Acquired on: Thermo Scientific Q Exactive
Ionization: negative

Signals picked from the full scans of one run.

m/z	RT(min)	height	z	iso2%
249.051	8.86	4.7e4	-	-
180.926	8.88	5.1e4	-	-
74.961	8.88	4.8e4	-	-
198.892	8.91	5.1e4	-	-
222.936	8.91	4.1e4	-	-
128.035	8.93	2.3e5	-	-
117.055	8.96	9.4e4	-	-
84.045	8.96	4.8e4	-	-
123.988	8.98	7.7e4	-	-
181.009	8.98	6.8e4	-	-
223.020	8.98	4.6e4	-	-
153.103	9.01	1.3e5	-	-
88.998	9.01	9.3e4	-	-
190.025	9.01	7.8e4	-	-
140.964	9.01	6.1e4	-	-
211.882	9.01	4.0e4	-	-
235.072	9.03	1.3e5	-	-
141.070	9.03	8.1e4	-	-
193.910	9.03	5.3e4	-	-
278.000	9.05	1.2e5	-	-
236.953	9.05	9.3e4	-	-
307.067	9.05	5.0e4	-	-
285.085	9.08	3.5e5	1	-
194.905	9.08	2.6e5	-	-
95.025	9.08	2.3e5	-	-
225.064	9.08	1.9e5	-	-
204.079	9.08	1.6e5	-	-
299.070	9.08	1.3e5	-	-
283.023	9.08	9.5e4	-	-
214.021	9.08	4.5e4	-	-
151.026	9.10	3.9e5	1	-
142.066	9.10	1.8e5	-	-
129.092	9.10	1.6e5	-	-
429.154	9.10	1.6e5	1	-
407.172	9.10	1.4e5	-	-
288.060	9.10	1.4e5	-	-
487.112	9.10	1.1e5	-	-
320.996	9.10	9.0e4	-	-
72.008	9.10	8.7e4	-	-
250.144	9.10	5.6e4	-	-
148.970	9.10	5.1e4	-	-
346.018	9.10	5.0e4	-	-
489.109	9.10	4.9e4	-	-
166.014	9.10	4.7e4	-	-
376.958	9.10	4.6e4	-	-
177.092	9.10	4.1e4	-	-
378.955	9.10	4.0e4	-	-
130.066	9.10	4.0e4	-	-
390.143	9.12	3.6e5	1	-
239.059	9.12	2.0e5	1	36
147.101	9.12	9.4e4	-	-
159.092	9.12	8.1e4	-	-
99.926	9.12	7.1e4	-	-
157.077	9.12	6.3e4	-	-
136.893	9.12	6.1e4	-	-
198.954	9.12	6.1e4	-	-
186.055	9.12	5.2e4	-	-
200.119	9.12	4.0e4	-	-
147.022	9.12	3.9e4	-	-
368.161	9.15	4.0e5	1	-
109.040	9.15	3.3e5	-	-
202.991	9.15	2.0e5	1	-
318.999	9.15	1.8e5	-	-
88.998	9.15	1.4e5	-	-
330.918	9.15	1.3e5	1	36
89.051	9.15	1.3e5	-	-
448.101	9.15	1.2e5	-	-
314.905	9.15	7.8e4	-	-
168.041	9.15	7.5e4	-	-
137.024	9.15	6.5e4	-	-
398.123	9.15	6.0e4	-	-
116.035	9.15	5.5e4	-	-
277.015	9.15	5.5e4	-	-
103.956	9.15	5.3e4	-	-
309.170	9.15	4.6e4	-	-
412.125	9.15	4.5e4	-	-
247.990	9.15	4.4e4	-	-
180.037	9.15	4.4e4	-	-
200.048	9.17	3.1e5	1	40
115.920	9.17	1.9e5	-	-
445.091	9.17	1.8e5	-	-
356.171	9.17	1.7e5	-	-
312.908	9.17	1.5e5	-	-
203.176	9.17	8.9e4	-	-
348.139	9.17	7.8e4	-	-
145.050	9.17	6.3e4	-	-
577.203	9.17	6.1e4	-	-
153.868	9.17	5.5e4	-	-
126.056	9.17	5.5e4	-	-
227.059	9.17	5.1e4	-	-
261.059	9.17	4.9e4	-	-
100.933	9.17	4.7e4	-	-
252.941	9.17	4.7e4	-	-
338.037	9.17	4.6e4	-	-
125.097	9.17	4.6e4	-	-
160.935	9.17	4.4e4	-	-
157.050	9.17	4.4e4	-	-
80.916	9.17	4.3e4	-	-
450.098	9.17	3.9e4	-	-
94.925	9.19	3.9e5	-	-
119.050	9.19	3.7e5	1	-
232.068	9.19	3.3e5	-	-
118.066	9.19	2.8e5	1	-
221.154	9.19	1.1e5	-	-
212.834	9.19	1.0e5	-	-
158.939	9.19	8.9e4	-	-
262.048	9.19	8.4e4	-	-
175.001	9.19	8.3e4	-	-
409.091	9.19	7.9e4	-	-
122.024	9.19	7.4e4	-	-
367.106	9.19	7.1e4	-	-
538.192	9.19	7.1e4	-	-
279.988	9.19	6.4e4	-	-
215.837	9.19	5.7e4	-	-
472.146	9.19	4.4e4	-	-
72.008	9.19	4.4e4	-	-
327.086	9.19	4.3e4	-	-
241.217	9.19	4.3e4	-	-
127.897	9.22	4.1e5	-	-
204.064	9.22	3.3e5	-	-
340.033	9.22	2.6e5	1	35
302.106	9.22	2.1e5	-	-
146.061	9.22	1.5e5	-	-
391.125	9.22	8.0e4	-	-
258.921	9.22	7.7e4	-	-
189.041	9.22	7.0e4	-	-
433.135	9.22	6.9e4	-	-
447.086	9.22	6.3e4	-	-
158.126	9.22	5.9e4	-	-
163.063	9.22	5.5e4	-	-
378.214	9.22	5.1e4	-	-
411.141	9.22	5.0e4	-	-
106.041	9.24	3.7e5	-	-
72.009	9.24	1.7e5	-	-
322.061	9.24	1.6e5	1	-
334.152	9.24	1.1e5	-	-
218.006	9.24	8.1e4	-	-
161.035	9.24	7.3e4	-	-
248.973	9.24	7.3e4	-	-
117.055	9.24	7.1e4	-	-
327.181	9.24	6.4e4	-	-
427.118	9.24	6.3e4	-	-
130.051	9.24	6.0e4	-	-
123.858	9.24	4.7e4	-	-
446.094	9.24	4.5e4	-	-
425.123	9.24	4.5e4	-	-
160.062	9.24	3.9e4	-	-
249.049	9.26	1.9e5	-	-
248.054	9.26	1.4e5	-	-
306.083	9.26	1.2e5	-	-
164.041	9.26	1.0e5	-	-
210.040	9.26	7.2e4	-	-
192.030	9.26	6.1e4	-	-
280.050	9.26	5.9e4	-	-
164.035	9.26	5.1e4	-	-
281.985	9.26	5.1e4	-	-
385.108	9.26	4.9e4	-	-
179.035	9.26	4.7e4	-	-
304.033	9.26	4.6e4	-	-
123.946	9.26	4.3e4	-	-
116.071	9.29	2.1e5	-	-
148.040	9.29	1.9e5	-	-
209.949	9.29	1.6e5	-	-
216.087	9.29	9.8e4	-	-
117.928	9.29	8.7e4	-	-
164.111	9.29	4.6e4	-	-
189.070	9.31	4.0e5	1	-
88.040	9.31	1.1e5	-	-
262.022	9.31	9.5e4	-	-
182.930	9.31	4.4e4	-	-
256.006	9.31	4.2e4	-	-
158.061	9.33	9.5e4	-	-
328.077	9.33	5.2e4	-	-
187.107	9.33	4.6e4	-	-
207.077	9.36	1.3e5	-	-
190.051	9.36	9.3e4	-	-
162.056	9.36	9.0e4	-	-
204.098	9.36	8.1e4	-	-
221.104	9.36	7.6e4	-	-
209.154	9.36	4.0e4	-	-
106.041	9.38	3.9e5	1	-
267.094	9.38	2.3e5	-	-
405.164	9.38	1.1e5	-	-
91.031	9.38	7.2e4	-	-
122.024	9.38	5.2e4	-	-
243.103	9.38	4.9e4	-	-
165.055	9.38	4.7e4	-	-
211.134	9.38	4.4e4	-	-
445.199	9.40	3.0e5	1	-
124.984	9.40	2.7e5	-	-
156.990	9.40	2.7e5	-	-
318.028	9.40	2.2e5	-	-
201.124	9.40	1.8e5	-	-
334.020	9.40	1.1e5	-	-
364.124	9.40	1.1e5	-	-
346.015	9.40	1.0e5	-	-
444.203	9.40	9.6e4	-	-
286.067	9.40	8.8e4	-	-
221.110	9.40	7.7e4	-	-
336.017	9.40	6.3e4	-	-
